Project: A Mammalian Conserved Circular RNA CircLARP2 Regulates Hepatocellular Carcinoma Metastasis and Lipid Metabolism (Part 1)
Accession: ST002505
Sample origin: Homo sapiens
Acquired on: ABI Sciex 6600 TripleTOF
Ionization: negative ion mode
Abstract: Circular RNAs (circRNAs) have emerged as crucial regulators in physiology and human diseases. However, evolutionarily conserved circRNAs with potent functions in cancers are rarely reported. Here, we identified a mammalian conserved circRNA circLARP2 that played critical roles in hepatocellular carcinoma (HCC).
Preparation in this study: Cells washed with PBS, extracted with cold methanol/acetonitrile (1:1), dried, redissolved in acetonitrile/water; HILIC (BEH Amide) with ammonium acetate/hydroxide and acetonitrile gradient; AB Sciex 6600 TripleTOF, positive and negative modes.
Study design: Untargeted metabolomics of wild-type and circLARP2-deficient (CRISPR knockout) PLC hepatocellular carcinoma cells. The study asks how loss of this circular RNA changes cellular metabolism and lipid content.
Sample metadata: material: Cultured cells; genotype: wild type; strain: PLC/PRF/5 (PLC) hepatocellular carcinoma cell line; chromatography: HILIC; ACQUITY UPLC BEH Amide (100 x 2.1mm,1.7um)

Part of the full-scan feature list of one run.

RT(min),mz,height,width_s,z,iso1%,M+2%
13.43,728.644,1.7e5,4,1,47,-
13.43,990.719,1.3e5,14,-,-,-
13.43,760.625,1.1e5,10,1,69,-
13.45,657.581,8.0e5,6,1,42,11
13.45,1379.746,2.3e5,9,-,-,-
13.45,900.717,1.7e5,5,-,-,-
13.45,401.079,1.4e5,30,-,-,-
13.45,1272.773,1.3e5,9,-,-,-
13.45,230.956,1.3e5,33,-,-,-
13.45,755.573,9.6e4,4,-,-,-
13.47,206.973,1.1e6,56,-,-,-
13.47,637.591,1.1e6,7,1,40,-
13.47,1197.789,9.9e5,8,1,72,28
13.47,810.686,9.4e5,7,1,51,16
13.47,1310.757,7.6e5,9,1,70,31
13.47,873.680,7.0e5,9,-,-,-
13.47,594.585,5.7e5,7,1,57,-
13.47,924.678,5.1e5,7,1,58,-
13.47,1332.739,4.8e5,9,1,75,-
13.47,630.562,4.3e5,7,1,34,36
13.47,256.956,2.9e5,28,-,-,-
13.47,1233.702,2.4e5,8,1,73,-
13.47,708.577,2.3e5,6,1,67,-
13.47,1034.741,2.0e5,8,-,-,-
13.47,1294.772,1.9e5,7,1,86,52
13.47,654.582,1.8e5,5,-,-,-
13.47,875.694,1.7e5,9,-,-,-
13.47,893.682,1.3e5,21,-,-,-
13.47,1447.736,1.2e5,6,-,-,-
13.47,1286.737,1.1e5,8,1,62,-
13.47,232.932,1.1e5,11,-,-,-
13.49,1264.757,8.4e5,8,1,81,45
13.49,1202.781,7.5e5,9,1,85,27
13.49,1238.757,5.1e5,9,1,92,71
13.49,848.621,4.1e5,8,1,51,-
13.49,988.702,2.9e5,7,1,68,-
13.49,1338.754,1.8e5,10,1,76,-
13.49,891.701,1.3e5,6,-,-,-
13.49,1218.748,1.2e5,8,1,87,-
13.49,1783.700,1.2e5,5,-,-,-
13.49,1307.748,1.1e5,9,1,128,-
13.49,311.021,1.0e5,12,-,-,-
13.49,627.562,1.0e5,9,-,-,-
13.49,1302.698,9.7e4,6,-,-,-
13.50,664.628,1.3e6,7,1,45,10
13.50,727.624,6.2e5,6,1,39,-
13.50,784.670,6.2e5,7,1,56,-
13.50,1384.761,5.4e5,10,1,71,38
13.50,1378.746,3.0e5,9,-,-,-
13.50,1385.891,2.8e5,7,1,85,39
13.50,1270.768,2.7e5,10,1,75,-
13.52,700.605,5.8e5,7,1,58,42
13.52,778.621,3.4e5,6,1,49,-
13.52,898.664,2.4e5,4,1,67,-
13.52,1400.727,2.3e5,10,1,84,-
13.52,754.659,2.1e5,5,1,30,-
13.52,786.643,2.0e5,8,1,50,-
13.52,1232.763,1.7e5,9,-,-,-
13.52,1453.880,1.1e5,5,-,-,-
13.52,1446.731,1.0e5,8,-,-,-
13.52,792.543,9.6e4,4,-,-,-
13.54,896.679,1.3e6,10,1,55,-
13.54,746.595,1.1e6,7,1,43,11
13.54,922.697,8.1e5,10,1,50,14
13.54,914.650,5.0e5,7,1,54,17
13.54,1016.736,4.3e5,9,1,64,-
13.54,760.515,3.6e5,8,1,44,-
13.54,1306.744,1.8e5,9,-,-,-
13.54,964.663,1.6e5,9,1,87,-
13.54,1452.747,1.2e5,10,1,106,-
13.55,684.618,7.4e5,9,1,45,13
13.55,722.634,4.9e5,7,1,44,-
13.55,792.584,4.0e5,7,1,56,-
13.55,717.619,1.8e5,9,1,60,-
13.55,982.638,1.7e5,8,1,60,-
13.55,226.967,1.6e5,15,-,-,-
13.55,806.585,1.1e5,13,-,-,-
13.57,962.690,4.4e5,8,1,68,-
13.57,203.060,3.1e5,18,-,-,-
13.57,638.613,2.5e5,8,1,48,-
13.57,446.908,1.7e5,8,-,-,-
13.57,339.201,1.2e5,28,-,-,-
13.57,880.608,1.2e5,7,-,-,-
13.57,372.903,1.1e5,11,-,-,-
13.57,306.920,1.1e5,6,-,-,-
13.59,242.944,1.0e6,12,-,-,-
13.59,822.687,6.4e5,7,1,58,15
13.59,310.932,6.2e5,10,-,-,-
13.59,936.680,5.2e5,6,1,64,-
13.59,316.949,4.6e5,10,-,-,-
13.59,378.920,4.4e5,10,-,-,-
13.59,304.915,4.1e5,12,-,-,-
13.59,812.621,4.0e5,10,1,60,-
13.59,662.612,3.2e5,10,1,49,-
13.59,1006.746,3.0e5,7,1,60,-
13.59,384.937,2.5e5,8,-,-,-
13.59,862.633,1.6e5,5,-,-,-
13.59,288.938,1.4e5,11,-,-,-
13.59,311.170,1.3e5,45,-,-,-
13.59,674.589,1.3e5,6,1,46,-
